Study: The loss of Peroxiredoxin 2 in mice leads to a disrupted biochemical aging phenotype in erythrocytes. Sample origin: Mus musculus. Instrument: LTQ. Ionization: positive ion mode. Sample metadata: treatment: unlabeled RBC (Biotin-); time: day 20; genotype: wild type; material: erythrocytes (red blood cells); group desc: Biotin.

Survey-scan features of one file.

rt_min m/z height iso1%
1.66 411.5 1.4e4 24
1.67 101.2 1.3e4 -
1.68 144.1 1.2e4 -
1.70 191.1 1.3e4 -
1.70 329.1 1.0e4 -
1.71 461.0 9.4e3 42
1.71 351.1 9.2e3 -
1.72 117.1 1.3e4 -
1.72 246.0 9.1e3 -
1.72 240.1 2.5e4 -
1.72 290.2 6.7e3 -
1.73 422.2 1.0e4 -
1.73 273.2 6.1e3 -
1.74 192.1 1.0e4 -
1.74 367.2 9.8e3 -
1.75 491.1 1.9e4 20
1.75 267.1 1.4e4 -
1.77 329.1 7.6e3 -
1.78 118.2 1.3e4 -
1.78 190.1 1.3e4 -
1.79 232.1 2.7e4 -
1.79 208.1 1.2e4 -
1.80 217.1 3.8e4 -
1.80 410.9 8.7e3 -
1.80 375.4 8.4e3 -
1.80 120.2 6.8e3 -
1.80 750.2 6.2e3 -
1.81 337.0 7.6e3 31
1.81 301.0 6.1e3 -
1.82 121.1 4.3e4 -
1.82 214.1 1.5e4 -
1.83 259.1 7.0e3 -
1.84 232.1 5.8e4 -
1.84 302.2 3.1e4 33
1.84 410.3 7.5e3 -
1.85 234.0 4.6e4 -
1.85 446.1 1.2e4 -
1.85 432.2 1.2e4 17
1.85 286.1 1.2e4 -
1.85 336.4 7.5e3 -
1.85 333.2 7.2e3 -
1.85 574.2 6.1e3 -
1.85 320.1 6.1e3 -
1.86 567.9 4.8e4 30
1.86 368.1 2.6e4 -
1.86 308.1 2.5e4 -
1.86 243.2 2.0e4 -
1.86 567.1 2.0e4 -
1.86 304.9 1.6e4 -
1.86 288.0 1.3e4 -
1.86 451.9 1.3e4 -
1.86 485.4 9.6e3 41
1.86 274.1 8.0e3 -
1.86 359.0 7.2e3 -
1.86 289.3 7.0e3 -
1.86 383.5 6.5e3 -
1.86 361.0 6.5e3 -
1.86 326.9 6.4e3 -
1.86 280.0 1.9e4 -
1.86 531.2 1.8e4 20
1.86 319.1 6.9e3 -
1.86 273.0 6.6e3 -
1.87 419.1 1.6e4 -
1.87 270.1 6.4e3 -
1.88 411.5 1.0e4 45
1.88 298.7 7.2e3 -
1.89 225.1 1.7e4 -
1.89 128.2 1.0e4 -
1.90 380.1 2.4e4 20
1.90 392.1 8.9e3 23
1.90 491.1 7.5e3 -
1.90 468.9 9.0e3 27
1.90 272.1 8.2e3 -
1.91 469.1 7.2e3 33
1.93 491.1 6.0e3 -
1.94 208.1 1.1e4 -
1.95 436.1 3.9e4 23
1.95 142.2 7.3e3 -
1.95 336.5 6.9e3 -
1.96 329.2 1.0e4 -
1.97 240.1 1.7e4 -
1.97 246.0 1.1e4 -
1.98 217.1 4.8e4 -
1.98 209.1 2.6e4 -
1.98 531.1 2.4e4 20
1.98 245.1 1.7e4 -
1.99 121.1 4.2e4 -
2.01 418.4 6.7e3 -
2.02 316.2 3.0e4 18
2.02 276.2 1.7e4 -
2.02 422.0 7.0e3 38
2.02 527.1 1.1e4 20
2.03 409.1 1.4e4 45
2.03 264.1 6.6e3 -
2.04 242.1 2.9e4 -
2.04 304.0 7.2e3 -
2.05 445.0 2.0e4 38
2.07 162.1 1.4e4 -
2.10 255.1 1.6e4 -
2.10 229.1 1.7e4 -
2.10 228.1 1.3e4 -
2.11 392.1 9.0e3 -
2.12 279.9 2.8e4 -
2.12 194.1 2.2e4 -
2.13 203.0 1.8e4 -
2.13 402.4 7.1e3 -
2.13 289.1 6.1e3 -
2.14 354.2 1.3e4 30
2.14 284.2 7.5e3 -
2.16 411.5 1.2e4 -
2.17 146.1 2.2e4 -
2.18 129.1 4.1e4 -
2.19 300.2 1.8e4 -
2.19 258.1 7.6e3 -
2.19 599.5 6.1e3 -
2.20 394.4 2.6e4 -
2.20 314.0 7.0e3 -
2.20 390.2 6.2e3 -
2.21 380.0 1.2e4 -
2.21 605.1 8.0e3 -
2.21 379.1 8.0e3 -
2.21 426.0 7.8e3 -
2.21 320.0 6.6e3 -
2.21 232.1 3.5e4 -
2.21 517.9 2.0e4 42
2.21 521.9 1.2e4 -
2.21 309.1 1.2e4 -
2.21 681.3 9.7e3 -
2.21 310.0 9.5e3 -
2.21 520.9 8.8e3 -
2.21 322.6 8.3e3 -
2.21 492.1 7.1e3 -
2.21 440.9 6.5e3 -
2.21 456.2 6.2e3 -
2.22 417.4 4.5e4 -
2.22 603.7 1.4e4 -
2.22 315.9 9.5e3 -
2.22 358.0 7.8e3 -
2.22 409.9 6.6e3 -
2.23 340.6 1.2e4 -
2.23 312.0 1.0e4 -
2.23 318.1 9.9e3 -
2.23 343.8 8.6e3 -
2.23 294.2 7.2e3 -
2.23 134.2 1.6e4 -
2.25 255.2 1.6e4 -
2.25 261.1 9.2e3 -
2.25 256.1 5.2e4 25
2.25 132.2 1.6e4 -
2.25 329.2 1.4e4 -
2.26 445.0 2.0e4 -
2.26 411.1 1.4e4 -
2.26 144.2 1.1e4 -
2.26 263.1 6.5e3 -
2.27 275.1 4.2e4 13
2.27 253.1 1.3e4 -
2.27 289.0 1.1e4 -
2.27 259.9 9.8e3 -
2.27 336.7 6.7e3 -
2.28 164.0 3.7e4 -
2.28 284.2 1.8e4 -
2.28 239.1 1.4e4 -
2.29 121.1 3.7e4 -
2.29 283.1 1.0e4 -
2.29 244.0 2.7e4 -
2.29 518.7 6.1e3 -
2.29 389.3 6.0e3 -
2.29 266.1 5.9e3 -
2.30 148.2 2.4e4 -
2.31 335.2 6.8e3 -
2.31 245.1 1.7e4 -
2.31 241.1 1.2e4 -
2.32 165.0 2.7e4 -
2.33 300.2 3.8e4 29
2.33 599.4 8.4e3 -
2.34 445.1 2.1e4 -
2.34 246.1 2.0e4 -
2.34 410.6 1.2e4 -
2.35 178.1 1.8e4 -
2.35 336.4 6.7e3 -
2.37 278.3 1.2e4 -
2.37 409.4 6.5e3 -
2.39 411.5 1.8e4 -
2.39 445.1 5.2e4 26
2.39 328.2 8.8e3 -
2.40 411.9 9.6e3 -
2.41 214.1 1.5e4 -
2.41 533.1 7.5e3 33
2.41 409.8 6.5e3 -
2.44 418.4 7.1e3 -
2.45 445.1 5.0e4 22
2.45 385.5 6.8e3 -
2.45 468.0 3.9e4 24
2.46 233.2 2.0e4 -
2.46 193.2 1.3e4 -
2.47 272.1 1.1e4 -
2.47 416.2 1.8e4 -
2.48 261.1 1.6e4 -
2.48 145.1 1.6e4 -
2.48 242.1 1.1e4 -
